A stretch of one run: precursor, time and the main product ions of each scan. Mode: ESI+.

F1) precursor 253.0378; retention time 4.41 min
207.049:100, 237.028:42, 198.927:35, 179.054:31, 216.932:28, 219.019:27, 234.943:27, 208.053:19, 236.941:18, 251.006:17, 180.064:14, 195.102:14, 195.062:13, 218.945:12, 238.031:11, 230.923:10, 225.058:10, 168.028:10, 81.020:10, 136.931:10, 209.053:9, 223.086:9

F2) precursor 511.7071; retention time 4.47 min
511.705:100, 229.148:24, 281.139:15, 476.219:10, 473.135:9, 412.788:7, 422.695:7, 212.083:7, 407.094:7, 437.183:7, 398.031:7, 497.729:7, 322.821:7, 459.133:7, 251.178:7, 445.226:6, 463.186:6, 404.006:6, 431.135:6, 460.809:6, 475.715:6, 485.284:6

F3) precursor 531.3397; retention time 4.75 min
531.339:100, 229.150:72, 394.164:60, 424.171:28, 127.079:23, 286.164:22, 507.246:22, 235.107:21, 455.313:20, 525.110:20, 60.012:19, 510.839:18, 366.857:17, 298.084:17, 272.910:16, 123.894:16, 408.713:16, 506.763:16, 200.075:16, 299.135:16, 362.829:15, 368.870:15

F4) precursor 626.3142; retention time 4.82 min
301.120:100, 273.126:88, 211.138:85, 183.144:54, 398.171:49, 326.202:43, 116.066:35, 511.257:22, 229.148:19, 339.209:17, 275.103:17, 302.123:17, 188.040:17, 390.857:15, 391.050:14, 428.699:14, 466.258:14, 513.142:14, 164.122:13, 514.724:13, 486.336:13, 605.175:13

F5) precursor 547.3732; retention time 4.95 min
547.371:100, 251.145:18, 260.161:10, 529.357:9, 505.071:5, 298.128:5, 463.278:5, 252.144:4, 519.369:4, 372.166:4, 457.987:4, 355.190:4, 484.855:4, 507.142:4, 337.173:4, 482.453:3, 486.034:3, 261.161:3, 98.994:3, 188.075:3, 460.839:3, 277.162:3

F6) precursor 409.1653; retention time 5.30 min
409.164:100, 339.213:55, 340.217:40, 334.851:27, 321.205:26, 332.861:23, 352.864:21, 322.203:20, 358.226:16, 333.846:16, 292.907:15, 316.838:15, 357.217:15, 340.424:15, 275.942:14, 282.914:14, 361.217:13, 368.872:13, 254.118:13, 223.917:12, 340.185:12, 366.342:12

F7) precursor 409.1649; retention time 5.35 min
409.164:100, 339.211:29, 321.201:29, 370.872:19, 116.067:13, 357.221:13, 350.866:12, 153.063:11, 341.219:11, 334.854:10, 358.222:10, 332.862:10, 368.879:9, 276.107:8, 206.908:8, 174.132:8, 345.189:7, 387.972:7, 213.119:7, 294.076:7, 300.199:7, 363.220:7

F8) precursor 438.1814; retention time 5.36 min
191.053:100, 174.049:39, 438.184:28, 192.053:17, 364.180:16, 276.150:15, 260.155:13, 311.083:12, 360.847:12, 379.858:12, 306.000:11, 246.136:10, 258.143:10, 378.864:10, 188.062:9, 205.064:9, 190.846:9, 285.354:9, 350.859:8, 306.365:8, 348.984:8, 101.987:8

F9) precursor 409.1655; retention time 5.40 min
409.164:100, 321.204:32, 339.214:21, 352.861:15, 357.221:15, 340.208:11, 370.863:10, 330.923:9, 323.209:8, 322.199:8, 149.058:8, 209.934:8, 292.893:8, 209.113:8, 116.068:7, 318.725:7, 302.115:7, 219.101:7, 350.866:7, 284.871:7, 369.047:7, 166.873:7

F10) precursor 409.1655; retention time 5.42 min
409.166:100, 321.199:30, 339.216:19, 310.917:15, 357.221:15, 352.866:13, 334.850:12, 258.136:10, 316.836:9, 340.215:8, 370.868:8, 306.007:8, 336.861:7, 322.202:7, 242.776:7, 57.951:7, 321.882:7, 402.863:7, 213.241:6, 373.765:6, 100.110:6, 130.946:6

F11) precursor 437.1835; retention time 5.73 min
437.181:100, 191.052:26, 403.047:23, 120.078:18, 253.915:18, 240.118:18, 350.855:18, 434.845:17, 302.165:17, 371.183:16, 110.115:16, 146.053:16, 199.968:16, 371.044:15, 175.097:15, 203.020:15, 306.003:15, 308.992:15, 363.853:15, 120.042:14, 198.113:14, 378.841:14

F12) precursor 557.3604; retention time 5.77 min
272.194:100, 288.188:96, 270.178:66, 289.192:18, 273.198:16, 271.182:11, 286.169:3, 290.196:3, 284.194:2, 345.119:2, 287.172:2, 210.164:2, 292.161:2, 246.266:2, 328.049:2, 143.170:2, 165.865:2, 243.819:1, 322.986:1, 418.942:1, 257.963:1, 272.119:1

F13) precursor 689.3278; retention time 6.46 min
689.334:100, 309.160:94, 687.376:79, 537.203:53, 391.077:32, 373.142:31, 395.260:30, 391.154:26, 409.159:25, 263.035:23, 245.028:22, 287.107:21, 299.112:19, 519.189:19, 509.175:18, 310.166:18, 305.129:18, 292.951:17, 520.204:17, 544.284:17, 410.170:17, 315.093:16

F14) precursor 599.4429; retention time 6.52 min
300.225:100, 301.226:35, 298.209:25, 314.203:8, 322.208:7, 299.211:7, 302.221:6, 316.211:6, 301.130:6, 233.063:6, 287.173:5, 288.187:5, 301.135:5, 193.175:5, 315.203:5, 255.156:5, 262.281:5, 518.844:5, 323.206:4, 324.876:4, 398.845:4, 423.184:4

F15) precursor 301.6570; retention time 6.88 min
175.060:100, 209.081:87, 188.070:65, 185.007:55, 227.091:53, 245.099:48, 167.030:47, 282.148:41, 214.078:39, 110.976:38, 111.042:36, 160.098:36, 167.048:35, 230.918:35, 229.048:35, 259.075:35, 130.998:34, 163.143:34, 190.009:34, 139.033:33, 251.901:33, 205.086:33

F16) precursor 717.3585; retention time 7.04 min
715.369:100, 717.368:37, 357.104:23, 381.247:21, 545.252:19, 391.152:16, 382.252:15, 537.206:15, 519.195:14, 245.025:13, 713.389:12, 714.398:11, 402.175:11, 547.237:9, 415.204:9, 527.308:9, 712.935:8, 563.764:8, 363.189:8, 387.158:7, 579.194:7, 713.405:7

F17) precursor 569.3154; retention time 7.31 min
569.316:100, 399.188:38, 381.250:24, 211.053:11, 400.191:9, 382.260:8, 211.124:7, 212.060:7, 229.065:6, 317.129:5, 90.015:5, 357.176:5, 398.241:4, 211.022:4, 158.955:4, 330.218:4, 437.200:4, 495.281:4, 417.176:4, 515.957:4, 441.277:4, 61.064:4

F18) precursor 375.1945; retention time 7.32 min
337.150:100, 316.211:99, 234.063:96, 182.122:95, 290.139:93, 203.030:88, 172.148:87, 220.003:87, 330.247:87, 337.202:87, 245.019:84, 202.046:83, 261.097:82, 331.118:82, 338.888:82, 325.978:80, 173.005:79, 341.397:79, 366.830:79, 121.002:78, 204.098:78, 301.207:78

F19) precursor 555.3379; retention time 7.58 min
555.336:100, 357.179:42, 409.283:38, 537.336:25, 211.124:18, 410.283:15, 171.057:13, 270.179:13, 358.184:13, 211.080:12, 414.224:12, 272.191:11, 385.208:11, 266.150:10, 260.164:10, 295.109:9, 151.186:9, 267.155:9, 135.119:8, 240.164:8, 337.870:8, 493.256:8

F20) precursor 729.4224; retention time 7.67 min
729.424:100, 437.314:21, 399.232:15, 583.383:14, 438.324:14, 417.209:12, 511.395:11, 283.105:10, 569.826:10, 430.344:10, 509.027:10, 552.421:10, 453.816:9, 488.976:9, 497.817:9, 279.123:9, 396.877:9, 458.051:9, 576.822:9, 665.722:9, 388.337:9, 473.270:9

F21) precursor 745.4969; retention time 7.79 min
415.228:100, 369.223:18, 434.241:17, 387.230:15, 433.236:15, 416.229:14, 331.207:12, 625.454:11, 295.187:11, 626.451:10, 417.228:8, 607.453:8, 371.228:8, 413.187:7, 536.839:6, 411.686:6, 529.820:6, 743.401:6, 643.460:6, 313.206:5, 415.142:5, 278.900:5

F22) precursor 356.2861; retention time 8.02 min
356.286:100, 354.268:8, 229.205:7, 270.056:6, 262.897:6, 308.905:6, 246.853:6, 354.415:6, 138.109:6, 219.066:6, 247.088:6, 344.081:6, 309.874:5, 213.107:5, 327.671:5, 97.060:5, 105.000:5, 203.224:5, 250.057:5, 169.199:5, 183.165:5, 184.187:5

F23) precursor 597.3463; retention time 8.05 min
597.350:100, 399.189:33, 211.051:13, 211.124:11, 400.187:10, 427.226:10, 410.284:9, 409.282:8, 171.060:7, 579.350:5, 400.217:5, 562.325:5, 212.133:4, 295.233:4, 588.532:4, 232.065:4, 327.931:4, 331.090:4, 47.043:4, 354.124:4, 309.164:4, 313.092:4

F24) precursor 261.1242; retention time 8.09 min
175.057:100, 176.060:21, 188.064:16, 189.071:15, 236.943:15, 212.915:13, 146.057:12, 218.933:9, 218.910:8, 104.131:8, 199.912:7, 98.957:7, 228.955:7, 235.929:7, 102.128:7, 118.062:7, 223.804:7, 204.104:6, 247.134:6, 162.916:6, 50.945:6, 182.909:6

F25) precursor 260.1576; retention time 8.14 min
175.058:100, 260.159:77, 176.061:45, 147.065:26, 186.048:21, 188.068:17, 236.940:16, 146.057:11, 189.070:11, 105.029:9, 198.910:9, 218.929:9, 186.089:7, 171.043:7, 103.117:7, 161.049:7, 216.102:7, 180.951:6, 236.862:6, 110.975:6, 133.956:6, 137.929:6

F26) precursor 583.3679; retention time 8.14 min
583.367:100, 437.314:54, 385.209:25, 239.153:16, 438.310:9, 386.213:9, 371.155:8, 435.804:8, 434.236:8, 551.090:8, 518.336:8, 260.161:8, 319.189:7, 210.906:7, 211.082:7, 240.161:7, 580.372:7, 169.045:7, 413.250:7, 452.838:7, 564.345:7, 567.356:7

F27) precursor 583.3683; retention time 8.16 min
583.366:100, 437.316:36, 239.154:20, 438.315:12, 313.213:10, 385.205:10, 298.204:10, 169.044:9, 421.243:9, 187.053:8, 357.176:8, 262.178:8, 413.245:7, 211.013:6, 563.348:6, 130.998:6, 170.036:6, 293.166:6, 369.203:6, 242.219:5, 504.791:5, 225.077:5

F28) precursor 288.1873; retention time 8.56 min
288.188:100, 175.057:69, 186.049:44, 286.171:14, 188.065:14, 176.062:13, 200.066:9, 189.070:8, 146.056:8, 174.050:7, 187.052:7, 147.063:7, 158.054:5, 214.086:5, 132.080:4, 133.048:4, 184.068:3, 117.055:3, 202.083:3, 150.112:3, 259.201:3, 241.900:3

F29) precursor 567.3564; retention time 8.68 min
277.171:100, 327.150:78, 279.183:43, 567.350:30, 278.170:23, 226.943:21, 286.171:20, 280.192:15, 313.172:14, 328.157:13, 326.042:13, 206.167:13, 329.165:12, 196.841:10, 483.480:10, 320.008:9, 404.022:9, 250.762:9, 205.117:9, 326.145:9, 122.042:8, 393.883:8

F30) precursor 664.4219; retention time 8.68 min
664.422:100, 662.450:23, 444.035:19, 601.447:17, 640.405:16, 254.144:16, 654.556:16, 616.432:16, 626.717:16, 159.960:15, 480.821:15, 320.168:15, 381.289:15, 430.237:15, 379.122:14, 127.116:14, 471.243:14, 177.105:14, 265.159:14, 506.056:14, 530.800:13, 569.237:13

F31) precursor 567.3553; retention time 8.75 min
277.170:100, 327.149:70, 328.157:15, 278.173:15, 567.359:9, 279.183:8, 329.166:7, 313.170:5, 280.187:5, 390.837:5, 288.194:4, 289.178:4, 321.686:4, 74.883:4, 500.795:4, 519.283:4, 278.223:4, 205.793:4, 70.072:4, 501.703:4, 257.097:4, 263.846:4

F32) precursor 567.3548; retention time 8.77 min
277.170:100, 327.152:77, 278.177:17, 328.155:13, 279.187:12, 226.946:11, 329.161:7, 567.354:6, 313.172:6, 390.847:5, 286.174:5, 89.964:5, 319.005:5, 221.943:4, 280.205:4, 264.832:4, 287.167:4, 314.203:4, 268.881:4, 157.100:3, 340.875:3, 460.801:3

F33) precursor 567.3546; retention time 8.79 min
277.170:100, 327.152:80, 278.174:14, 328.150:11, 226.943:8, 286.179:7, 314.202:7, 567.353:6, 329.151:6, 198.923:6, 313.167:5, 390.837:5, 230.109:5, 503.848:5, 252.883:4, 197.934:4, 262.233:4, 420.776:4, 220.939:4, 326.955:4, 474.153:4, 80.999:4

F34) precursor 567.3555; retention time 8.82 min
277.169:100, 327.150:62, 278.169:23, 226.947:17, 279.186:17, 329.152:16, 567.351:14, 286.172:12, 313.178:11, 328.155:10, 564.383:8, 129.847:7, 144.076:7, 173.072:7, 300.748:7, 180.173:7, 278.054:6, 390.850:6, 367.859:6, 274.029:6, 370.247:6, 166.083:6

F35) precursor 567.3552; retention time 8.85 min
277.170:100, 327.153:43, 328.153:15, 278.174:13, 329.160:13, 279.182:13, 226.945:10, 329.164:9, 392.235:6, 313.174:4, 286.176:4, 175.005:4, 189.127:4, 277.136:4, 100.947:3, 91.075:3, 212.153:3, 255.306:3, 244.938:3, 272.196:3, 429.181:3, 249.244:3

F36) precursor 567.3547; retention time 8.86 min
277.171:100, 327.152:47, 279.185:31, 278.172:26, 328.154:14, 329.161:13, 532.352:11, 226.946:11, 158.960:10, 567.363:10, 286.170:7, 313.179:7, 265.989:6, 280.192:5, 324.181:5, 262.094:5, 226.239:5, 273.083:5, 204.124:4, 314.187:4, 288.242:4, 331.155:4

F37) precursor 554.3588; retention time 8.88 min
551.378:100, 552.382:70, 554.357:55, 239.116:19, 295.143:8, 217.115:7, 165.082:7, 401.208:7, 91.887:7, 350.882:7, 133.085:7, 137.061:7, 131.069:7, 418.898:7, 308.909:6, 474.816:6, 551.856:6, 226.952:6, 134.113:6, 145.090:6, 444.890:6, 517.313:6

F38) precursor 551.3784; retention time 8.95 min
551.378:100, 165.049:11, 239.122:11, 491.980:8, 183.144:7, 319.140:7, 388.313:7, 548.851:7, 287.186:6, 125.104:6, 293.176:6, 314.270:6, 339.280:6, 221.108:6, 207.878:6, 183.061:6, 301.863:6, 351.765:6, 549.327:6, 376.748:6, 549.364:6, 539.035:6

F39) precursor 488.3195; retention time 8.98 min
488.321:100, 341.225:20, 285.272:14, 322.257:10, 485.363:8, 359.242:7, 323.220:6, 486.321:5, 331.741:5, 179.112:5, 313.250:5, 301.880:5, 286.271:4, 285.331:4, 331.242:4, 480.829:4, 175.126:4, 398.813:4, 324.217:4, 466.265:4, 304.283:4, 331.843:4

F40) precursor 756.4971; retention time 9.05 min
738.491:100, 164.005:84, 739.490:77, 756.501:66, 695.450:65, 615.473:52, 597.474:51, 617.492:31, 598.491:27, 616.482:23, 576.485:23, 394.309:22, 420.066:22, 713.449:22, 217.092:20, 678.614:20, 696.455:19, 223.046:17, 327.237:17, 649.806:17, 686.961:17, 646.752:17

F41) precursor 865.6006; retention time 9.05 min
865.603:100, 500.176:10, 388.850:8, 526.816:8, 348.048:8, 588.291:8, 634.704:8, 288.147:8, 292.152:7, 592.797:7, 636.695:7, 294.933:7, 680.776:7, 307.257:7, 710.430:7, 667.257:7, 715.704:7, 690.840:7, 749.120:7, 654.764:6, 211.117:6, 397.206:6

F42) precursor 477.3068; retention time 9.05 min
477.307:100, 365.186:53, 153.051:48, 366.189:20, 300.079:17, 417.290:16, 345.156:15, 365.852:15, 250.170:15, 268.196:15, 395.657:15, 305.176:14, 361.232:13, 415.115:13, 253.070:13, 235.054:11, 294.025:11, 400.232:11, 265.123:10, 334.850:10, 331.235:10, 430.823:10

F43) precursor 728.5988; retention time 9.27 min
391.272:100, 591.479:28, 392.275:23, 589.501:20, 726.476:11, 294.267:8, 555.324:7, 587.442:7, 226.945:7, 164.005:6, 590.508:6, 353.254:6, 360.316:6, 388.844:6, 153.092:6, 586.485:6, 163.143:5, 316.714:5, 555.783:5, 120.963:5, 279.251:5, 297.233:5

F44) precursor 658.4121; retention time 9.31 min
658.416:100, 292.145:22, 546.286:20, 598.387:17, 352.162:15, 519.429:12, 274.139:12, 599.411:12, 107.050:12, 547.287:12, 486.277:11, 639.373:10, 430.827:10, 310.157:10, 370.148:9, 173.058:9, 317.193:9, 341.195:9, 476.352:9, 592.733:9, 240.917:9, 70.957:8

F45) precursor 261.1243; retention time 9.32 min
175.057:100, 188.062:19, 176.061:17, 146.056:16, 147.065:10, 261.124:9, 189.076:8, 82.933:7, 174.053:7, 148.069:7, 190.077:7, 200.106:7, 246.116:6, 159.038:6, 99.879:6, 151.810:6, 259.127:6, 206.001:6, 207.168:6, 133.053:6, 159.063:6, 173.076:6

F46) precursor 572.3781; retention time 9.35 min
572.377:100, 248.123:54, 460.255:35, 266.131:21, 513.359:18, 371.151:18, 329.159:16, 433.867:15, 512.357:14, 400.230:13, 392.842:12, 116.151:12, 221.108:12, 267.137:10, 239.949:10, 313.171:10, 487.109:10, 420.808:9, 286.166:9, 322.856:9, 488.831:9, 289.191:9

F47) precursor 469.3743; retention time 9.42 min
469.375:100, 303.177:9, 287.135:7, 453.274:7, 401.176:6, 273.177:6, 301.100:6, 343.104:6, 274.174:6, 306.041:6, 467.292:6, 254.236:6, 202.021:5, 129.980:5, 240.905:5, 459.064:5, 276.745:5, 364.195:5, 286.162:5, 457.293:5, 158.958:5, 302.025:4

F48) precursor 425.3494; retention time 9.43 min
425.350:100, 240.910:23, 220.924:12, 213.011:10, 222.901:10, 295.196:9, 253.108:9, 73.938:9, 224.895:8, 158.963:8, 344.846:8, 342.828:8, 90.973:7, 296.188:7, 153.090:7, 233.188:7, 195.187:7, 360.783:7, 223.903:7, 308.999:6, 186.241:6, 381.465:6

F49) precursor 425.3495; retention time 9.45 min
425.346:100, 240.911:15, 242.909:15, 342.832:13, 308.936:10, 140.956:10, 241.917:9, 371.991:9, 209.079:9, 330.880:9, 383.125:8, 222.902:8, 423.162:8, 187.865:8, 338.862:8, 220.929:8, 308.901:8, 366.342:7, 244.888:7, 270.138:7, 382.935:7, 302.160:7

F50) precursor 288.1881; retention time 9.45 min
288.188:100, 186.050:51, 175.057:51, 286.174:19, 202.083:18, 187.055:17, 146.057:16, 188.064:16, 189.073:15, 174.050:8, 176.063:8, 147.061:7, 126.007:5, 244.129:5, 97.017:4, 120.082:4, 107.869:4, 104.044:4, 139.924:4, 99.875:4, 127.051:4, 130.062:4

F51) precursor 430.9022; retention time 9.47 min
158.960:100, 429.307:17, 120.882:14, 182.888:14, 175.060:13, 375.945:13, 276.994:12, 273.072:12, 256.171:12, 278.895:12, 233.063:11, 156.194:11, 226.948:11, 89.063:11, 311.287:11, 159.962:10, 414.269:10, 312.286:10, 287.860:10, 340.871:10, 370.163:10, 428.407:10

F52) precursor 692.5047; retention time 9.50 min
551.489:100, 552.491:60, 239.231:13, 553.495:12, 313.267:9, 282.271:8, 109.099:6, 123.112:6, 226.947:6, 437.195:6, 151.139:5, 291.241:5, 361.811:4, 554.516:4, 294.117:4, 415.322:4, 158.959:4, 165.156:4, 369.177:4, 558.802:4, 90.973:4, 671.761:4

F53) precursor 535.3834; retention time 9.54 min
535.384:100, 223.129:13, 279.151:9, 313.269:6, 224.123:6, 532.370:6, 174.828:5, 383.830:5, 198.951:5, 183.130:4, 401.754:4, 378.282:4, 330.207:4, 457.536:4, 173.068:4, 352.056:4, 314.274:4, 371.144:4, 400.977:4, 257.171:4, 259.076:4, 397.210:4

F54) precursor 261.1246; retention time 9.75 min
175.058:100, 261.125:34, 188.067:32, 147.061:21, 176.061:17, 171.056:16, 248.123:13, 159.059:13, 131.062:12, 152.099:11, 189.078:11, 92.887:11, 130.062:11, 105.882:10, 125.148:10, 148.016:10, 165.067:10, 173.063:10, 189.056:9, 124.895:9, 244.098:9, 172.072:9

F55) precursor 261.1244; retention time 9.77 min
175.058:100, 176.064:26, 261.123:25, 174.047:21, 162.052:19, 84.994:15, 188.066:15, 148.908:14, 219.894:13, 151.984:13, 175.110:12, 161.873:12, 223.284:12, 91.973:9, 158.822:9, 241.844:9, 187.116:9, 248.117:9, 96.054:8, 99.869:8, 147.058:8, 189.078:8

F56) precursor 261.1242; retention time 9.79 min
175.058:100, 176.061:15, 261.125:14, 174.050:12, 147.063:10, 188.066:10, 245.122:7, 151.068:7, 148.076:6, 179.046:6, 215.793:6, 186.907:6, 188.094:6, 134.057:6, 133.048:5, 171.017:5, 187.059:5, 247.123:5, 70.883:5, 219.083:5, 248.120:5, 177.092:5

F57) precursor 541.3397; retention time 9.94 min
541.342:100, 200.945:18, 198.954:13, 539.671:12, 477.377:11, 168.971:11, 535.443:10, 226.949:10, 202.952:10, 284.160:10, 90.974:10, 416.251:10, 499.225:10, 278.216:9, 376.883:9, 361.996:9, 428.971:9, 361.868:9, 465.694:8, 134.999:8, 286.192:8, 321.276:8

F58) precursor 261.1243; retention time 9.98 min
175.058:100, 261.125:40, 188.068:28, 176.062:19, 249.118:15, 79.045:12, 154.031:12, 162.050:12, 230.109:11, 229.144:10, 204.098:10, 86.055:9, 108.989:9, 176.992:9, 177.060:9, 216.091:9, 147.054:8, 200.100:8, 87.121:8, 146.968:8, 202.145:8, 130.061:8

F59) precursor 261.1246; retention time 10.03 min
175.057:100, 147.064:20, 261.122:20, 188.064:13, 189.074:13, 176.057:12, 159.068:12, 146.055:11, 186.051:10, 174.132:10, 61.992:9, 150.092:9, 170.093:9, 187.054:9, 76.093:9, 45.922:9, 238.021:9, 104.044:9, 151.808:9, 126.926:9, 130.058:8, 95.054:8

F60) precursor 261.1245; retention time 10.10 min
175.058:100, 176.062:25, 261.125:18, 188.065:15, 151.825:12, 131.885:10, 146.061:10, 248.127:10, 199.187:9, 245.111:9, 147.065:9, 222.005:9, 72.086:8, 143.988:8, 204.081:8, 224.114:8, 144.040:8, 189.068:8, 134.057:8, 208.808:8, 57.040:8, 170.062:7

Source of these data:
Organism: Pseudomonas aeruginosa
Acquired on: maXis
Sample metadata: method: maXis; extract: crude extract; strain: clinical isolate
Study: Pseudomonas aeruginosa clinic isolates crude extraction Dataset
MassIVE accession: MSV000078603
